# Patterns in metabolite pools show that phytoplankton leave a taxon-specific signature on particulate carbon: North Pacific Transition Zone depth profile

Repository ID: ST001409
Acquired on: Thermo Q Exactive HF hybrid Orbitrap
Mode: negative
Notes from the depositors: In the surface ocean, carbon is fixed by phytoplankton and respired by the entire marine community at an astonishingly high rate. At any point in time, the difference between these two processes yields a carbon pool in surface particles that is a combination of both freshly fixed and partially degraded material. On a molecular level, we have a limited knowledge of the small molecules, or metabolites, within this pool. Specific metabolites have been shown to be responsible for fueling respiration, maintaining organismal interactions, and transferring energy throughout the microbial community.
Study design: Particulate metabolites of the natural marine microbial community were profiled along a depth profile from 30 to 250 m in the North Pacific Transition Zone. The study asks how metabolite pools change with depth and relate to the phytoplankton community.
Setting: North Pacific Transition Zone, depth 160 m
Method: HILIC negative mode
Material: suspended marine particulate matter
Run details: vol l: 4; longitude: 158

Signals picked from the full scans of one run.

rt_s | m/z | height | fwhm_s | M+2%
1298 | 184.007 | 1.3e5 | 5 | -
1298 | 194.970 | 1.2e5 | 10 | -
1299 | 97.040 | 1.8e5 | 22 | -
1299 | 100.039 | 8.8e4 | 14 | -
1301 | 60.979 | 1.9e5 | 31 | -
1301 | 138.019 | 9.5e4 | 8 | -
1302 | 111.019 | 1.3e5 | 40 | -
1302 | 94.029 | 1.1e5 | 8 | -
1303 | 172.062 | 1.2e5 | 6 | -
1303 | 216.089 | 1.0e5 | 7 | -
1303 | 164.046 | 1.0e5 | 10 | -
1304 | 101.035 | 1.1e5 | 7 | -
1305 | 60.976 | 1.9e5 | 30 | -
1306 | 134.960 | 1.1e5 | 9 | -
1306 | 218.970 | 1.1e5 | 11 | -
1307 | 187.062 | 1.9e5 | 7 | -
1307 | 302.035 | 8.4e4 | 14 | -
1307 | 66.009 | 3.1e5 | 23 | -
1307 | 61.027 | 3.0e5 | 15 | -
1307 | 130.983 | 1.8e5 | 56 | -
1307 | 60.974 | 1.6e5 | 8 | -
1308 | 117.018 | 1.3e5 | 12 | -
1308 | 226.054 | 1.2e5 | 10 | -
1310 | 150.959 | 8.4e4 | 6 | -
1311 | 111.055 | 1.5e5 | 5 | -
1311 | 171.138 | 1.5e5 | 15 | -
1311 | 129.091 | 1.2e5 | 22 | -
1316 | 60.974 | 1.7e5 | 7 | -
